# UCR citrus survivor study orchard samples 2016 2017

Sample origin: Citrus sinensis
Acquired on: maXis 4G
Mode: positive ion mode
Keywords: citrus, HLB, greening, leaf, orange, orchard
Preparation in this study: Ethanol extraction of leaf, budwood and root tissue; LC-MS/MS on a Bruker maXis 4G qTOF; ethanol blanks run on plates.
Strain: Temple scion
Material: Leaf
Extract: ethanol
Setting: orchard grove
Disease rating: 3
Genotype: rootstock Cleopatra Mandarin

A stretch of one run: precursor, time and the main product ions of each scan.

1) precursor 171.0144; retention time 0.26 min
+ (up to 5%)	156.0039
++ (5 to 25%)	85.0219	105.9774	107.9630	123.9908	128.0186	130.0069	136.9285	137.0247	153.0321	157.0142	160.0413
++++ (over 60%)	171.0138

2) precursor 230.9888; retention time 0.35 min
+ (up to 5%)	117.0658	125.0030	129.0203	134.0035	143.0060	143.0647	149.0556	156.9925	159.9971	171.0778	176.0380	184.0822	188.0444	188.9707	200.0059	221.0471	222.0172
++ (5 to 25%)	116.0710	127.0314	132.0658	142.0806	144.0043	146.0049	155.0076	166.0030	175.0363	186.1094	189.0020	190.9954	198.0090	203.0047	212.0068	213.0848
+++ (25 to 60%)	221.0133	229.1542
++++ (over 60%)	230.9897

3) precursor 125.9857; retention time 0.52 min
++ (5 to 25%)	96.9958	102.9703	124.0122
++++ (over 60%)	84.9577

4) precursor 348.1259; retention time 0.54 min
+ (up to 5%)	111.0897	115.0453	134.0538	148.0627	156.0768	165.0535	167.0696	167.0904	218.0871	294.0463
++ (5 to 25%)	85.0303	121.0261	123.0416	129.1044	145.0420	152.0414	172.0669	181.0497	181.9760	187.1391	191.0300	197.0434	202.0482	203.0388	209.0915	211.0754	227.0996	228.0484	231.0302	240.9087	249.0052	264.9575	328.0736
++++ (over 60%)	151.0381

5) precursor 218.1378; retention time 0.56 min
+ (up to 5%)	129.0799	133.0313	146.9890	147.0820	154.0881	161.0263	179.0036	184.9378	189.9798	194.9795	198.9859	202.0443	207.0203
++ (5 to 25%)	144.1020	159.0704	200.9362
+++ (25 to 60%)	85.0271
++++ (over 60%)	218.1347

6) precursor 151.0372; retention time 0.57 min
+++ (25 to 60%)	97.0055	106.9379	122.0140	123.0417	128.0225	134.0560	151.0389
++++ (over 60%)	121.0639

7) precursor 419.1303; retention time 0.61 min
+ (up to 5%)	81.0316	161.0098	383.0845	411.1137
++ (5 to 25%)	97.0269	109.0254	127.0382	142.9986	185.0098	191.0355	200.0458	221.0305	234.0573	245.0307	263.0413	305.0520	323.0639	341.0763	365.0804	409.0497	410.1054
+++ (25 to 60%)	85.0268	145.0484	203.0202
++++ (over 60%)	286.0805	409.0989

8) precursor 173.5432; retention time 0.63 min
+ (up to 5%)	114.9716	168.0286
++ (5 to 25%)	87.0448	100.9440	137.0312	139.0042	148.0353	171.0061
+++ (25 to 60%)	162.0343
++++ (over 60%)	171.0405

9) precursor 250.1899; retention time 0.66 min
+ (up to 5%)	120.0102	120.0450	120.0771	140.9632	162.9645	163.0933	164.0429	170.9517	189.0501	192.0673	193.0384	196.1043	201.0244	205.0922	210.0324	214.0679	219.0108	219.0563	232.0469	234.0614	234.1671	234.2761	234.9526	238.0630
++ (5 to 25%)	171.0352	179.1178	233.1639
+++ (25 to 60%)	162.0918
++++ (over 60%)	250.1911

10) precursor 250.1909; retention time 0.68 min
+ (up to 5%)	233.9340
++ (5 to 25%)	85.0843	99.0606	110.0931	120.0727	131.0124	137.0479	152.9525	155.0655	168.0288	171.0425	176.1054	182.0791	190.0702	197.0127	197.0411	199.1111	203.0544	204.1133	207.0500	208.9280	219.0661	233.1669	234.9528
+++ (25 to 60%)	162.0947
++++ (over 60%)	250.1896

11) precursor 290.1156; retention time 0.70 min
+ (up to 5%)	184.9995	238.9181	244.0370	251.0668
++ (5 to 25%)	141.0081	168.1114	185.0652	201.0951	244.0770	274.0929
++++ (over 60%)	200.0851	290.1184

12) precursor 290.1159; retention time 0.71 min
+ (up to 5%)	126.9979	204.0063	216.9339	266.9733	280.0485
++ (5 to 25%)	141.0115	185.0013	201.0918	202.1060	224.9308	229.0824	243.1124	244.0731	251.0658
+++ (25 to 60%)	290.1138
++++ (over 60%)	200.0849

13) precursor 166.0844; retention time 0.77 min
+ (up to 5%)	121.0831	125.9860	149.0602
++ (5 to 25%)	84.9584	103.0562	131.0450	143.9958	162.0027
++++ (over 60%)	120.0804	166.0852

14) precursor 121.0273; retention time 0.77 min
+ (up to 5%)	91.0534	107.0330
++ (5 to 25%)	78.9843	84.9601	96.9935	102.9619	103.0516	104.0624	118.0633
++++ (over 60%)	121.0272

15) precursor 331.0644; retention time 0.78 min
+ (up to 5%)	123.1005	262.9118
++ (5 to 25%)	126.0552	143.1191	150.0611	151.0585	157.0374	158.0124	165.1002	166.0863	169.0576	179.0934	186.9341	191.9377	194.9546	204.0784	224.0671	233.0688	233.9815	246.9002	264.9111	265.1466	265.9611	268.9332	270.9326	279.8945	285.0709	300.1221	301.0647	315.0614	316.1423	320.8912	329.0435
+++ (25 to 60%)	149.0551
++++ (over 60%)	121.0275

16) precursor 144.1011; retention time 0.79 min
++ (5 to 25%)	84.9593	110.0055	116.9705	120.9869	121.9806
++++ (over 60%)	144.0993

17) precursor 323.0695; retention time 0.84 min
++ (5 to 25%)	76.0357	84.0449	112.0475	145.0488	148.0595	158.0599	160.0600	161.0188	161.0745	162.0200	177.0331	179.0456	191.9709	202.0491	219.0576	241.0427	243.0417	257.0706	259.0518	259.0738	261.0803	262.9219	266.9963	277.0487	278.1310	281.0796	283.0328	286.0546	287.0602	292.0691	298.9174	304.0803	308.0888	315.0569
+++ (25 to 60%)	323.0680
++++ (over 60%)	130.0474

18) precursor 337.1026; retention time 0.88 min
+ (up to 5%)	116.9890	246.0030	273.0484	283.0270	300.9919	318.9053	333.9288
++ (5 to 25%)	129.0521	132.0072	158.9694	177.0508	216.9064	250.0776	250.9816	251.0204	268.0361	269.1186	290.9303	291.0706	293.9650	294.0222	296.8727	299.9324	335.0708
++++ (over 60%)	337.1058

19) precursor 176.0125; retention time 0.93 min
+++ (25 to 60%)	84.9585	122.0402	128.9522	131.0016	138.9511	140.9572	151.0131	156.9560	157.0452	172.0107
++++ (over 60%)	126.0042	133.1024	156.9778	158.0080	159.1127	170.9629	176.0125

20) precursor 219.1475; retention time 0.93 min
++ (5 to 25%)	127.0426	132.0057	132.0982	140.9847	168.0437	169.9641	170.0596	173.1364	176.9018	184.0907	188.0451	197.0475	204.0519	209.0379	214.9298	215.0284	215.9335
+++ (25 to 60%)	161.0793	219.1445
++++ (over 60%)	160.0755

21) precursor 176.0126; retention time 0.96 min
+++ (25 to 60%)	84.9590	156.9611	158.9706
++++ (over 60%)	86.9639	129.0205	137.0126	150.0133	158.0022

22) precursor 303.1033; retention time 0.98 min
+ (up to 5%)	91.0330	131.0459	139.0245	144.0054	149.0255	159.1390	186.0823	196.1059	215.1320	250.9447	256.1295	260.0564	263.8984	264.8859	266.1013	268.9498	281.9176	286.8924	288.1532	289.0787	293.0560	294.0913	296.9841
++ (5 to 25%)	116.0644	156.0172	182.0938	202.0651	209.9811	210.0946	240.9555	259.0906	272.0948	276.9734	281.8901	290.9759
++++ (over 60%)	303.1052

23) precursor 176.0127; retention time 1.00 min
+++ (25 to 60%)	88.9559	129.0185	152.9548	156.9582	159.0626	161.0374
++++ (over 60%)	94.9911	143.9763	149.9984	158.0082	158.9641

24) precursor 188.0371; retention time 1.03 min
+ (up to 5%)	160.9684
++ (5 to 25%)	118.9440	119.1064	119.9700	127.0578	132.1024	146.9590	157.0124	162.0215	168.9189	169.9609	170.0272	171.0254	181.9537	186.1304
++++ (over 60%)	188.0381

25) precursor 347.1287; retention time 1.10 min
+ (up to 5%)	97.0238	105.0354	125.0538	161.1302	163.1274	167.0341	173.1232	177.0024	178.0085	185.0805	185.1284	198.0331	204.0850	211.0658	212.9178	215.2422	248.0335	259.0967	262.7087	262.9670	263.0773	274.0141	276.0715	284.0616	285.0233	286.0667	287.1068	291.0813	329.1085	332.8256	343.2681	344.6965	345.1761
++ (5 to 25%)	121.0266	285.1261
++++ (over 60%)	347.1296

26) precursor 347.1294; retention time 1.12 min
+ (up to 5%)	178.0037	186.9944	189.0045	207.0260	217.0726	228.0157	229.0685	235.0011	239.0102	244.1106	245.9740	269.0582	277.0782	303.0568	311.9410	328.8771
++ (5 to 25%)	81.0320	98.0859	114.0381	121.0267	125.0550	141.0531	145.0957	147.0449	171.0655	195.0860	203.0567	228.0507	264.1256	265.0424	285.1377	294.8916	304.9525	327.9707	345.1475
++++ (over 60%)	347.1272

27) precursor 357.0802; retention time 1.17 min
++ (5 to 25%)	106.0414	119.0472	148.0461	314.0941
++++ (over 60%)	147.0430

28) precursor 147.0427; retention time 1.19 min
++ (5 to 25%)	97.9881	98.9686	112.0441	115.9699	118.9382	129.1176	130.0066	142.9853	144.0504
+++ (25 to 60%)	119.0499
++++ (over 60%)	147.0455

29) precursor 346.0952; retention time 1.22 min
+ (up to 5%)	116.0667	137.0705	142.0021	145.0611	163.1102	175.0324	179.0626	180.0870	185.1544	231.9890	288.1211	321.3824	327.1597	340.9890
++ (5 to 25%)	133.9338	143.1149	152.0426	155.0668	171.1099	175.1030	182.9633	184.0714	187.0580	213.0392	225.1097	243.1126	245.9769	246.0008	284.0426	289.0848	296.0680	301.1451	312.0435	334.0392
+++ (25 to 60%)	183.0640
++++ (over 60%)	225.0740

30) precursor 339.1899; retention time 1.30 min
+ (up to 5%)	107.9930	115.0541	119.0637	128.0662	129.1006	136.0810	140.0145	173.9996	180.1000	199.0739	204.8568	212.0070	227.0752	241.0296	246.0660	254.9749	307.0162	307.0424	312.1540	313.9947
++ (5 to 25%)	84.0140	119.0455	124.9915	127.0475	143.0783	146.0609	147.0422	170.0609	179.1476	189.0737	210.0074	243.0395	337.1040
+++ (25 to 60%)	337.0430
++++ (over 60%)	188.0692	205.0955

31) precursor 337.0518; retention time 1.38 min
+ (up to 5%)	120.0782	133.0589	179.0001	196.0893	210.0115	215.0161	292.1389	306.0689	320.0499
++ (5 to 25%)	119.0414	138.0562	148.0502	174.1456	181.0907	215.0925	226.9201	289.0380	335.1319
++++ (over 60%)	147.0422	337.0517

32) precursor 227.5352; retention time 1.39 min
++ (5 to 25%)	116.0498	119.0476	125.0153	148.0728	150.0550	150.9689	152.0574	153.0075	155.9764	159.9617	161.0098	162.9746	167.0798	168.0537	169.0031	169.1195	171.0327	174.9630	176.0360	177.0029	177.1185	183.1160	186.0619	187.0674	206.9686	209.0959	213.0556	216.0813	217.0417
+++ (25 to 60%)	105.0305	175.0359	185.0598	187.0325	211.0750
++++ (over 60%)	116.0691	147.0431

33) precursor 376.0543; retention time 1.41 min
+ (up to 5%)	266.9998
++ (5 to 25%)	119.0459	148.0443	233.0256
++++ (over 60%)	147.0429

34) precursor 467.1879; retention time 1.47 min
++ (5 to 25%)	117.0308	132.9934	134.1051	162.0512	200.0741	204.9490	269.0294	328.0718	334.0422	336.8958	418.1247
+++ (25 to 60%)	165.0519	185.0739	239.0100	251.0173	252.1432	255.0610	287.0307	290.1695	297.1107	306.0388	306.1001	306.1413	309.0231	311.0413	312.1341	335.0344	346.8545	401.0802	424.0549	436.0977	441.0724	443.0477
++++ (over 60%)	147.0419	177.0497	305.1293

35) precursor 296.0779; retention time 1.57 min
+ (up to 5%)	116.0693	127.0400	149.0114	161.0237	192.0337	221.0289	255.0400
++ (5 to 25%)	105.0327	136.0731	164.0373	191.0232	200.0347	201.0051	203.0180	219.0173	237.0311	264.0586	282.0655	291.0370
+++ (25 to 60%)	273.0577
++++ (over 60%)	163.0378

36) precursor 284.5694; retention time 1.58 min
++ (5 to 25%)	76.0347	103.0395	110.9770	116.0654	119.0439	120.0756	121.0253	129.0542	135.0432	158.9974	161.0098	164.0380	180.0808	195.0967	200.0323	201.9986	204.0224	208.0507	216.1260	217.1624	219.0157	224.9676	237.0117	241.1176	245.0657	245.1078	255.0643	263.9644	264.0694	265.0745	272.0533	274.0640	282.0665	283.0638
+++ (25 to 60%)	273.0607
++++ (over 60%)	163.0365

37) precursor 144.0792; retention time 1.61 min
+ (up to 5%)	84.9562	95.0485	120.0221	120.9690	122.0183	125.1017	132.0164	142.0605
++++ (over 60%)	144.0796

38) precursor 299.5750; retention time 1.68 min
++ (5 to 25%)	85.0292	97.0273	99.0438	134.9944	144.0013	156.0486	159.0418	160.0929	162.0163	176.0347	182.0840	193.0450	200.0123	204.9885	205.0184	206.0390	212.9791	216.9776	219.0163	231.0996	237.0155	254.8888	259.0336	259.0934	260.9056	268.0052	276.0827	279.1140	280.0576	280.1133	288.0698	289.0449	289.0763	295.0507
+++ (25 to 60%)	297.0737
++++ (over 60%)	279.0624

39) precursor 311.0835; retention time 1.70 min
+ (up to 5%)	110.9733	129.0539	215.0500	262.0805	292.0999
++ (5 to 25%)	145.0437	193.0471	280.0648	288.0671	289.1351	297.0667
++++ (over 60%)	279.0633

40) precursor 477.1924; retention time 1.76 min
++ (5 to 25%)	91.0505	121.0604	145.0452	146.0640	149.0032	149.1307	153.9404	167.0705	175.0406	179.0668	180.0830	193.0478	196.0191	203.1153	207.0642	222.0468	250.1336	251.1268	254.1001	267.0771	273.0706	281.0508	283.2493	289.0389	301.1430	314.1770	315.0813	315.2147	334.0968	361.3792	375.1349	409.8830	429.1485	452.0632
+++ (25 to 60%)	281.1006
++++ (over 60%)	477.1909
